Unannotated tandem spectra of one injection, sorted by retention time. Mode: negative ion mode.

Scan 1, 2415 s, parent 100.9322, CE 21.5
m/z 83.930: 1, m/z 100.932: 100

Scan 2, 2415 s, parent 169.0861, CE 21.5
m/z 63.950: 3, m/z 71.049: 8, m/z 97.064: 5, m/z 123.080: 5, m/z 125.059: 10, m/z 125.096: 100, m/z 126.100: 5, m/z 134.893: 5, m/z 169.086: 44

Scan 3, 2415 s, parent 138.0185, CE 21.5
m/z 54.950: 4, m/z 59.074: 4, m/z 108.020: 10, m/z 111.007: 10, m/z 138.019: 100

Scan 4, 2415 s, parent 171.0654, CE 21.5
m/z 54.956: 6, m/z 109.065: 14, m/z 127.075: 100, m/z 127.112: 11, m/z 171.066: 29

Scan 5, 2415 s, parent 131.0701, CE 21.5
m/z 74.061: 3, m/z 85.065: 9, m/z 87.044: 28, m/z 98.938: 5, m/z 99.924: 29, m/z 113.925: 100, m/z 131.070: 16

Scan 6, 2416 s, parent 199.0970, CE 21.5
m/z 70.965: 70, m/z 96.925: 53, m/z 99.924: 67, m/z 110.942: 100, m/z 152.915: 35, m/z 154.894: 39, m/z 155.107: 83, m/z 155.892: 34, m/z 156.894: 35, m/z 199.097: 82

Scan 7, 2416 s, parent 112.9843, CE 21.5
m/z 68.994: 100, m/z 112.984: 10

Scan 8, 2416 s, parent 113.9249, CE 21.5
m/z 51.997: 1, m/z 68.994: 7, m/z 69.998: 8, m/z 97.930: 13, m/z 113.925: 100

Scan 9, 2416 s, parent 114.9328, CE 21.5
m/z 68.994: 3, m/z 97.930: 11, m/z 99.924: 85, m/z 114.933: 100

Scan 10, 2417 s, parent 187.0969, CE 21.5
m/z 125.096: 49, m/z 126.099: 1, m/z 142.897: 3, m/z 143.070: 1, m/z 143.898: 5, m/z 158.892: 4, m/z 159.892: 7, m/z 169.049: 1, m/z 169.086: 1, m/z 187.097: 100

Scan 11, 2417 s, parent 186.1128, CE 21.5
m/z 99.924: 3, m/z 125.096: 57, m/z 126.098: 2, m/z 127.888: 2, m/z 142.095: 3, m/z 142.122: 2, m/z 142.897: 4, m/z 158.892: 8, m/z 169.086: 4, m/z 186.113: 100

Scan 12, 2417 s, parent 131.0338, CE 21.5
m/z 69.033: 4, m/z 85.064: 9, m/z 87.044: 34, m/z 98.938: 6, m/z 99.924: 26, m/z 113.925: 100, m/z 131.034: 14

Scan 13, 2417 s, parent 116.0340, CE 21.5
m/z 99.924: 100, m/z 100.925: 7

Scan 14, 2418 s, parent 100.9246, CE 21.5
m/z 99.924: 31, m/z 100.901: 1, m/z 100.925: 21, m/z 100.932: 100, m/z 100.967: 1

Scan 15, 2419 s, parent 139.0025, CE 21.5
m/z 74.963: 16, m/z 111.007: 100, m/z 139.003: 98

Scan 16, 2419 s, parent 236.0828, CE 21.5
m/z 70.998: 69, m/z 91.930: 18, m/z 103.919: 44, m/z 150.006: 12, m/z 174.008: 19, m/z 176.024: 100, m/z 178.041: 83, m/z 236.084: 14

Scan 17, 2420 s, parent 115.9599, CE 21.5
m/z 99.924: 100, m/z 115.960: 5

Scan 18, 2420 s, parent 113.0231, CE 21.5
m/z 68.994: 100

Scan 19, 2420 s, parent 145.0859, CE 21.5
m/z 83.049: 3, m/z 99.924: 6, m/z 100.932: 77, m/z 101.059: 3, m/z 101.932: 9, m/z 115.919: 100, m/z 116.920: 12, m/z 116.927: 5

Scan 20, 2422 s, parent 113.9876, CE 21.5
m/z 63.896: 5, m/z 67.024: 5, m/z 68.994: 94, m/z 69.998: 88, m/z 97.930: 100, m/z 113.988: 14

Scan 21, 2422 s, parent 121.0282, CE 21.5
m/z 67.031: 3, m/z 94.028: 6, m/z 121.028: 100

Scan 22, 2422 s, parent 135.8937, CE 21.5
m/z 69.060: 4, m/z 93.033: 4, m/z 99.925: 5, m/z 135.894: 100

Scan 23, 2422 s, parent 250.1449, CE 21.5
m/z 69.879: 20, m/z 103.919: 7, m/z 103.994: 4, m/z 104.017: 4, m/z 123.946: 4, m/z 145.929: 4, m/z 192.044: 4, m/z 250.145: 100

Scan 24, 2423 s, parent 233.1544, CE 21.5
m/z 54.961: 1, m/z 83.049: 1, m/z 159.065: 2, m/z 188.943: 2, m/z 221.818: 1, m/z 223.989: 1, m/z 233.154: 100

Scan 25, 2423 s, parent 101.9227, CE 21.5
m/z 99.924: 100, m/z 101.923: 60

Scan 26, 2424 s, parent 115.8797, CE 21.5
m/z 70.431: 15, m/z 99.924: 100

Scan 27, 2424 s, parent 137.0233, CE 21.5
m/z 93.033: 100, m/z 116.887: 15, m/z 137.023: 96

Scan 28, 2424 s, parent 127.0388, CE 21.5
m/z 60.147: 25, m/z 71.137: 100, m/z 71.141: 59, m/z 71.145: 65, m/z 83.049: 93, m/z 88.492: 29, m/z 92.507: 31, m/z 127.038: 46

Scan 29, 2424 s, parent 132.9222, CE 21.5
m/z 100.932: 9, m/z 115.919: 100, m/z 116.920: 4, m/z 132.922: 17

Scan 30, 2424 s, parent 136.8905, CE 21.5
m/z 93.033: 11, m/z 136.891: 100

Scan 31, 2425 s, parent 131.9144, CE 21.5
m/z 99.924: 6, m/z 100.932: 5, m/z 115.919: 100

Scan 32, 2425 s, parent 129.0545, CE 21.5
m/z 79.936: 15, m/z 84.937: 18, m/z 85.028: 68, m/z 99.924: 100, m/z 101.023: 15, m/z 129.055: 27

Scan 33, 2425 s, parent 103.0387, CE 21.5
m/z 57.033: 100, m/z 59.012: 23, m/z 99.924: 39, m/z 100.924: 68, m/z 100.932: 15, m/z 103.039: 81

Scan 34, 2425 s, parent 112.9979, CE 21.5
m/z 68.994: 100

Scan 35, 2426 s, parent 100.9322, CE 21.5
m/z 99.924: 28, m/z 100.925: 19, m/z 100.932: 100, m/z 100.967: 1

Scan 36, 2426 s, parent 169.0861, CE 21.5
m/z 71.049: 10, m/z 84.052: 4, m/z 123.080: 8, m/z 124.913: 4, m/z 125.060: 9, m/z 125.096: 100, m/z 169.086: 46

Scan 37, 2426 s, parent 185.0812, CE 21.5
m/z 51.985: 6, m/z 61.925: 6, m/z 99.924: 10, m/z 123.080: 11, m/z 125.096: 17, m/z 140.899: 31, m/z 141.054: 6, m/z 141.091: 100, m/z 156.894: 43, m/z 185.081: 53

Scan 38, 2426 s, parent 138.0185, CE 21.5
m/z 62.916: 4, m/z 108.020: 8, m/z 138.018: 100

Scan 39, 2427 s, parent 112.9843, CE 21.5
m/z 68.994: 100, m/z 112.984: 9

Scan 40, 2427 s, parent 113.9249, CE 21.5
m/z 68.994: 9, m/z 69.998: 8, m/z 90.891: 1, m/z 97.930: 12, m/z 113.925: 100

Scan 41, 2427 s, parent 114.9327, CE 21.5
m/z 68.994: 4, m/z 97.930: 9, m/z 99.924: 75, m/z 114.933: 100

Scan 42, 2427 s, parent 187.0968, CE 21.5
m/z 113.925: 1, m/z 115.920: 2, m/z 125.096: 47, m/z 126.100: 3, m/z 142.897: 4, m/z 143.898: 5, m/z 158.892: 6, m/z 159.892: 7, m/z 169.086: 1, m/z 187.097: 100

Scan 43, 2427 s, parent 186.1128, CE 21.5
m/z 125.096: 69, m/z 137.957: 2, m/z 142.094: 3, m/z 142.897: 4, m/z 158.892: 10, m/z 186.113: 100

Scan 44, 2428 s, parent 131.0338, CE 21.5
m/z 51.989: 3, m/z 80.990: 3, m/z 85.064: 12, m/z 87.044: 44, m/z 98.938: 5, m/z 99.924: 22, m/z 113.023: 8, m/z 113.925: 100, m/z 131.034: 27

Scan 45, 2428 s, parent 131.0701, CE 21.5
m/z 56.055: 3, m/z 69.033: 6, m/z 85.028: 3, m/z 85.064: 12, m/z 87.044: 78, m/z 98.938: 4, m/z 99.924: 31, m/z 113.023: 11, m/z 113.925: 100, m/z 131.070: 20

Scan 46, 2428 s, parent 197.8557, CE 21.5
m/z 70.066: 42, m/z 99.095: 5, m/z 99.924: 6, m/z 110.941: 4, m/z 115.103: 5, m/z 197.856: 100

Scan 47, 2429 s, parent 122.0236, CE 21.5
m/z 68.017: 5, m/z 94.028: 40, m/z 95.012: 9, m/z 122.023: 100

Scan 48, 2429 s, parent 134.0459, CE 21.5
m/z 101.932: 8, m/z 107.035: 2, m/z 115.919: 2, m/z 116.919: 100, m/z 117.917: 14, m/z 117.925: 3, m/z 134.046: 30

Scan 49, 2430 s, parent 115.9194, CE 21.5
m/z 99.924: 11, m/z 115.919: 100

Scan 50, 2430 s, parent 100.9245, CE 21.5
m/z 99.924: 32, m/z 100.899: 1, m/z 100.925: 24, m/z 100.932: 100, m/z 100.962: 1

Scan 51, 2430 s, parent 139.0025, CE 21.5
m/z 59.901: 15, m/z 78.957: 25, m/z 111.007: 100, m/z 139.003: 83

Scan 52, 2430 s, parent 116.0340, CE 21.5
m/z 70.930: 9, m/z 99.924: 100, m/z 100.925: 4

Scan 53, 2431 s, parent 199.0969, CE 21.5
m/z 70.965: 35, m/z 96.925: 67, m/z 97.930: 51, m/z 99.924: 65, m/z 110.942: 100, m/z 152.915: 30, m/z 154.894: 35, m/z 155.107: 63, m/z 156.893: 46, m/z 199.096: 67

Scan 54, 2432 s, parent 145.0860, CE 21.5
m/z 99.924: 7, m/z 100.932: 85, m/z 101.059: 2, m/z 101.932: 9, m/z 115.919: 100, m/z 116.919: 11, m/z 116.927: 4

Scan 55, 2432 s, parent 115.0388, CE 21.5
m/z 68.994: 3, m/z 97.930: 8, m/z 99.924: 100

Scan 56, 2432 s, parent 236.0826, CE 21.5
m/z 87.923: 23, m/z 91.930: 23, m/z 103.919: 70, m/z 174.009: 28, m/z 176.024: 100, m/z 178.040: 100, m/z 190.928: 24, m/z 199.850: 29, m/z 200.850: 19, m/z 236.084: 30

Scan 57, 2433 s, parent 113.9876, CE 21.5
m/z 68.994: 65, m/z 69.998: 57, m/z 70.028: 5, m/z 97.930: 100, m/z 113.988: 12

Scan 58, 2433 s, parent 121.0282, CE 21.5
m/z 83.055: 3, m/z 90.922: 3, m/z 94.028: 4, m/z 121.028: 100

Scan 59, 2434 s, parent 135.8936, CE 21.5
m/z 61.931: 3, m/z 70.011: 23, m/z 70.016: 9, m/z 99.924: 7, m/z 135.894: 100

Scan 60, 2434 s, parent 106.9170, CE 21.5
m/z 89.924: 60, m/z 90.922: 24, m/z 105.077: 22, m/z 106.917: 100

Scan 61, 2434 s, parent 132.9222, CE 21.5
m/z 100.932: 10, m/z 115.919: 100, m/z 116.920: 5, m/z 132.922: 19

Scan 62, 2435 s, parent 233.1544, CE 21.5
m/z 68.919: 1, m/z 70.051: 10, m/z 83.048: 1, m/z 89.923: 1, m/z 129.154: 1, m/z 134.121: 1, m/z 141.156: 1, m/z 188.941: 2, m/z 225.272: 1, m/z 233.154: 100

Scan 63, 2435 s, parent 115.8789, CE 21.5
m/z 70.600: 12, m/z 99.924: 100, m/z 115.878: 6

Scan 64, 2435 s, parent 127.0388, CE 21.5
m/z 56.980: 38, m/z 57.943: 37, m/z 83.049: 100, m/z 127.039: 85

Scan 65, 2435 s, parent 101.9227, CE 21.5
m/z 99.924: 100, m/z 101.923: 53

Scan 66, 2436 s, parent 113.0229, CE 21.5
m/z 68.994: 100

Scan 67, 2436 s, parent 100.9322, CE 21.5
m/z 99.924: 26, m/z 100.899: 1, m/z 100.925: 21, m/z 100.932: 100

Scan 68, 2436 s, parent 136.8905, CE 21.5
m/z 93.033: 8, m/z 136.891: 100

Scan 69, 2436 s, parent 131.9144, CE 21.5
m/z 99.924: 5, m/z 100.932: 6, m/z 115.919: 100

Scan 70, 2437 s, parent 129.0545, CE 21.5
m/z 58.916: 14, m/z 84.937: 23, m/z 85.028: 67, m/z 99.924: 100, m/z 101.023: 22, m/z 117.076: 14, m/z 129.054: 37

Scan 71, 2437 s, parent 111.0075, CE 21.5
m/z 52.996: 15, m/z 79.053: 12, m/z 83.012: 25, m/z 93.875: 13, m/z 94.057: 12, m/z 108.072: 12, m/z 111.007: 100

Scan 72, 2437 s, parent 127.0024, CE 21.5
m/z 60.897: 26, m/z 83.049: 100, m/z 127.003: 61

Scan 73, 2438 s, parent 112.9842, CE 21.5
m/z 68.994: 100, m/z 112.984: 10

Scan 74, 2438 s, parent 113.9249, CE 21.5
m/z 68.994: 9, m/z 69.946: 1, m/z 69.998: 7, m/z 70.028: 1, m/z 97.930: 11, m/z 113.925: 100

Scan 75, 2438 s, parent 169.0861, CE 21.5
m/z 71.049: 11, m/z 118.120: 4, m/z 125.059: 9, m/z 125.096: 100, m/z 142.109: 4, m/z 169.086: 40

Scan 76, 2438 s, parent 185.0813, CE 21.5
m/z 97.064: 7, m/z 99.924: 11, m/z 123.080: 11, m/z 125.096: 22, m/z 140.899: 21, m/z 141.091: 100, m/z 156.894: 36, m/z 167.071: 6, m/z 185.081: 54

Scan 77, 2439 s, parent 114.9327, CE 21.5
m/z 68.994: 4, m/z 97.930: 10, m/z 99.924: 80, m/z 114.933: 100

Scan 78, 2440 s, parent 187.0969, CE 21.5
m/z 59.012: 2, m/z 99.924: 2, m/z 113.925: 2, m/z 125.096: 47, m/z 126.099: 3, m/z 142.897: 3, m/z 143.898: 5, m/z 158.892: 4, m/z 159.893: 7, m/z 187.097: 100

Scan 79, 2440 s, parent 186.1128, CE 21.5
m/z 99.924: 3, m/z 125.096: 60, m/z 142.897: 3, m/z 158.892: 8, m/z 169.085: 3, m/z 169.968: 3, m/z 186.113: 100

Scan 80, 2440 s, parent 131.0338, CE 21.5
m/z 52.994: 3, m/z 84.911: 3, m/z 85.064: 14, m/z 87.044: 35, m/z 98.938: 5, m/z 99.924: 33, m/z 113.925: 100, m/z 131.034: 14

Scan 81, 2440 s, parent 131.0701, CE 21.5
m/z 85.064: 10, m/z 87.044: 23, m/z 98.938: 6, m/z 99.924: 23, m/z 113.023: 4, m/z 113.925: 100, m/z 131.070: 14

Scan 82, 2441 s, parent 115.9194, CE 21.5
m/z 99.924: 11, m/z 115.919: 100

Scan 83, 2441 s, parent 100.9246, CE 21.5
m/z 99.924: 26, m/z 100.899: 1, m/z 100.925: 21, m/z 100.932: 100, m/z 100.962: 1

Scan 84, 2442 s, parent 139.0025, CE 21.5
m/z 71.028: 85, m/z 111.008: 86, m/z 139.002: 100

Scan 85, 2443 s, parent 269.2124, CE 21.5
m/z 129.972: 4, m/z 182.001: 4, m/z 199.054: 5, m/z 232.763: 5, m/z 269.212: 100

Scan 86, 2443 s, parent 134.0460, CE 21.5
m/z 70.942: 4, m/z 70.946: 3, m/z 101.932: 6, m/z 107.035: 2, m/z 115.919: 2, m/z 116.919: 100, m/z 117.917: 16, m/z 134.046: 26

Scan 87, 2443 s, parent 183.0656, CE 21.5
m/z 68.994: 11, m/z 70.927: 17, m/z 70.932: 20, m/z 112.984: 100, m/z 116.927: 11, m/z 119.948: 6, m/z 136.894: 7, m/z 139.075: 11, m/z 139.111: 14, m/z 183.066: 22

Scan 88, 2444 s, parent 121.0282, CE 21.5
m/z 94.028: 9, m/z 104.112: 4, m/z 121.028: 100

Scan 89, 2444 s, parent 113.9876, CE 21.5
m/z 68.994: 75, m/z 69.998: 61, m/z 70.028: 5, m/z 97.930: 100, m/z 113.988: 11

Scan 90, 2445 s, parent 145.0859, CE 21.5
m/z 83.049: 2, m/z 99.924: 7, m/z 100.932: 78, m/z 101.059: 3, m/z 101.932: 9, m/z 115.919: 100, m/z 116.919: 10, m/z 116.927: 5

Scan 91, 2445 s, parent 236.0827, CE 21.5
m/z 87.924: 24, m/z 91.930: 28, m/z 103.919: 59, m/z 145.929: 28, m/z 146.937: 20, m/z 174.009: 20, m/z 176.025: 94, m/z 178.040: 100, m/z 190.928: 24, m/z 236.084: 32

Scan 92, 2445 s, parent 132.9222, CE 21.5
m/z 100.932: 9, m/z 115.919: 100, m/z 116.920: 5, m/z 132.922: 18

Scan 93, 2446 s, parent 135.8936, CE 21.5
m/z 91.918: 2, m/z 99.924: 6, m/z 118.924: 3, m/z 135.894: 100

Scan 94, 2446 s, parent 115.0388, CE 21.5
m/z 68.994: 3, m/z 97.930: 9, m/z 99.924: 100

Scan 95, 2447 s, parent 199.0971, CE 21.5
m/z 96.925: 52, m/z 97.930: 33, m/z 99.924: 50, m/z 110.942: 70, m/z 152.915: 21, m/z 154.894: 26, m/z 155.107: 50, m/z 155.892: 20, m/z 156.893: 31, m/z 199.097: 100

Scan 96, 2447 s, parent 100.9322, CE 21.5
m/z 99.924: 26, m/z 100.898: 1, m/z 100.925: 21, m/z 100.932: 100, m/z 100.963: 1

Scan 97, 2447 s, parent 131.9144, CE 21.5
m/z 99.924: 5, m/z 100.932: 5, m/z 115.919: 100

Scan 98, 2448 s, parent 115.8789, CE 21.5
m/z 70.370: 14, m/z 99.924: 100, m/z 115.880: 5

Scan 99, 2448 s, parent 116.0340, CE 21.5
m/z 99.924: 100, m/z 100.924: 4

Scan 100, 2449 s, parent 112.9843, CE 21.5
m/z 68.994: 100, m/z 112.984: 10

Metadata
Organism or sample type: Solanum lycopersicum
Instrument: Thermo Q Exactive Plus Orbitrap
Preparation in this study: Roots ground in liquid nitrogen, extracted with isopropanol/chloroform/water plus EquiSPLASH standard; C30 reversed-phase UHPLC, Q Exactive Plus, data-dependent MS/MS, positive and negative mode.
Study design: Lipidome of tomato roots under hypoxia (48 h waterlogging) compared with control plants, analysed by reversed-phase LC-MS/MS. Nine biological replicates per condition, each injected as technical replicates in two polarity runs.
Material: roots
Method: C30 reversed phase, negative mode
Strain: Moneymaker
Extract: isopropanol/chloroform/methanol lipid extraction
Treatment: hypoxia (48 h waterlogging)
Study: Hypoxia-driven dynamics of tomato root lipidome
